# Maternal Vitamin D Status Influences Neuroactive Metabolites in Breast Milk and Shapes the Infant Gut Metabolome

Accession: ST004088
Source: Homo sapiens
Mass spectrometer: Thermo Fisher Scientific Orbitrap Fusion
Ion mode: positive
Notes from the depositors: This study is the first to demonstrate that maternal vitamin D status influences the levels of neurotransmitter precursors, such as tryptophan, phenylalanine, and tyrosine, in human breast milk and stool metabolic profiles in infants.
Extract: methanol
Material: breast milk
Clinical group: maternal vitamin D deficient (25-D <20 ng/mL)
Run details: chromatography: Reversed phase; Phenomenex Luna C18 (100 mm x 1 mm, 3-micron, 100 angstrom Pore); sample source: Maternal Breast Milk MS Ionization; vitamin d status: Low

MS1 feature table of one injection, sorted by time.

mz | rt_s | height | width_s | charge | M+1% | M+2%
158.957 | 2181 | 1.7e4 | 13 | - | - | -
110.522 | 2184 | 1.4e4 | 15 | - | - | -
217.957 | 2185 | 1.8e4 | 6 | - | - | -
372.332 | 2185 | 2.6e4 | 4 | - | - | -
371.259 | 2185 | 1.7e4 | 16 | - | - | -
293.855 | 2185 | 4.3e4 | 79 | - | - | -
371.335 | 2186 | 5.3e4 | 14 | - | - | -
372.332 | 2187 | 2.1e4 | 3 | - | - | -
371.367 | 2188 | 2.2e4 | 17 | - | - | -
162.998 | 2188 | 1.2e4 | 53 | - | - | -
371.227 | 2189 | 1.7e4 | 5 | - | - | -
371.353 | 2189 | 1.3e4 | 10 | - | - | -
371.293 | 2190 | 2.2e4 | 10 | - | - | -
295.852 | 2190 | 1.4e4 | 64 | - | - | -
371.331 | 2191 | 9.2e4 | 19 | - | - | -
217.956 | 2191 | 1.6e4 | 4 | - | - | -
372.300 | 2191 | 1.4e4 | 11 | - | - | -
200.991 | 2191 | 1.4e4 | 9 | - | - | -
372.303 | 2191 | 2.0e4 | 4 | - | - | -
186.951 | 2191 | 1.5e4 | 7 | - | - | -
158.957 | 2191 | 1.5e4 | 15 | - | - | -
371.279 | 2192 | 1.6e4 | 6 | - | - | -
371.231 | 2192 | 1.2e4 | 2 | - | - | -
371.343 | 2193 | 2.0e4 | 6 | - | - | -
371.400 | 2193 | 1.6e4 | 13 | - | - | -
372.303 | 2193 | 1.4e4 | 3 | - | - | -
217.957 | 2194 | 1.9e4 | 4 | - | - | -
371.354 | 2195 | 1.4e4 | 7 | - | - | -
296.860 | 2195 | 1.4e4 | 73 | - | - | -
371.339 | 2196 | 3.0e4 | 4 | - | - | -
372.301 | 2196 | 1.4e4 | 7 | - | - | -
158.957 | 2196 | 1.4e4 | 10 | - | - | -
371.363 | 2197 | 2.0e4 | 5 | - | - | -
217.957 | 2197 | 1.8e4 | 11 | - | - | -
371.263 | 2198 | 2.1e4 | 7 | - | - | -
369.319 | 2199 | 1.8e4 | 5 | - | - | -
165.983 | 2200 | 3.1e4 | 39 | - | - | -
372.304 | 2200 | 2.0e4 | 2 | - | - | -
186.951 | 2200 | 1.5e4 | 14 | - | - | -
199.975 | 2201 | 5.0e4 | 48 | - | - | -
201.976 | 2202 | 8.0e4 | 29 | - | - | -
371.335 | 2202 | 6.2e4 | 4 | - | - | -
286.831 | 2202 | 2.1e4 | 21 | - | - | -
115.964 | 2203 | 1.1e5 | 8 | - | - | -
133.927 | 2203 | 1.3e4 | 27 | - | - | -
188.960 | 2204 | 1.6e4 | 25 | - | - | -
176.954 | 2204 | 1.5e4 | 34 | - | - | -
170.961 | 2204 | 1.9e4 | 47 | - | - | -
371.266 | 2204 | 1.7e4 | 7 | - | - | -
371.401 | 2204 | 1.2e4 | 3 | - | - | -
284.834 | 2205 | 3.7e4 | 21 | - | - | -
302.800 | 2205 | 2.5e4 | 10 | - | - | -
371.296 | 2205 | 4.1e4 | 10 | 1 | 36 | -
131.930 | 2205 | 4.0e4 | 37 | - | - | -
176.952 | 2205 | 2.0e4 | 41 | - | - | -
371.300 | 2205 | 9.5e4 | 10 | 1 | 23 | -
149.940 | 2205 | 3.5e4 | 25 | - | - | -
176.927 | 2205 | 3.0e4 | 24 | - | - | -
317.829 | 2205 | 1.8e4 | 10 | - | - | -
312.829 | 2205 | 1.5e4 | 17 | - | - | -
337.795 | 2206 | 3.2e4 | 8 | - | - | -
335.798 | 2206 | 2.2e4 | 8 | - | - | -
304.797 | 2206 | 2.4e4 | 10 | - | - | -
339.792 | 2206 | 2.2e4 | 9 | - | - | -
324.853 | 2206 | 2.1e4 | 18 | - | - | -
315.832 | 2206 | 1.9e4 | 9 | - | - | -
371.365 | 2207 | 2.2e4 | 9 | - | - | -
189.959 | 2207 | 1.4e4 | 15 | - | - | -
326.850 | 2207 | 1.4e4 | 10 | - | - | -
314.825 | 2208 | 1.7e4 | 10 | - | - | -
371.263 | 2210 | 1.9e4 | 10 | - | - | -
371.348 | 2210 | 1.2e4 | 5 | - | - | -
173.960 | 2211 | 1.4e4 | 34 | - | - | -
115.964 | 2213 | 1.1e5 | 17 | - | - | -
371.300 | 2213 | 8.4e4 | 6 | - | - | -
371.288 | 2214 | 2.0e4 | 7 | - | - | -
372.332 | 2215 | 1.9e4 | 8 | - | - | -
141.983 | 2218 | 4.9e4 | 3 | - | - | -
178.960 | 2219 | 1.7e4 | 15 | - | - | -
184.003 | 2219 | 1.3e4 | 14 | - | - | -
371.267 | 2220 | 1.9e4 | 5 | - | - | -
158.949 | 2221 | 3.1e4 | 11 | - | - | -
203.946 | 2221 | 2.1e4 | 10 | - | - | -
372.303 | 2221 | 2.1e4 | 11 | - | - | -
175.951 | 2221 | 1.8e4 | 10 | - | - | -
371.279 | 2221 | 1.4e4 | 15 | - | - | -
275.889 | 2221 | 4.9e4 | 11 | - | - | -
320.874 | 2221 | 3.9e4 | 9 | - | - | -
321.882 | 2221 | 1.6e4 | 9 | - | - | -
220.937 | 2221 | 1.4e4 | 8 | - | - | -
371.301 | 2222 | 9.1e4 | 6 | - | - | -
176.959 | 2223 | 2.5e4 | 10 | - | - | -
371.365 | 2224 | 2.3e4 | 11 | - | - | -
371.261 | 2225 | 1.7e4 | 7 | - | - | -
371.350 | 2226 | 1.5e4 | 12 | - | - | -
369.319 | 2229 | 1.6e4 | 7 | - | - | -
371.366 | 2230 | 2.0e4 | 24 | - | - | -
188.960 | 2230 | 1.3e4 | 38 | - | - | -
372.304 | 2231 | 2.0e4 | 14 | - | - | -
371.297 | 2233 | 4.2e4 | 19 | - | - | -
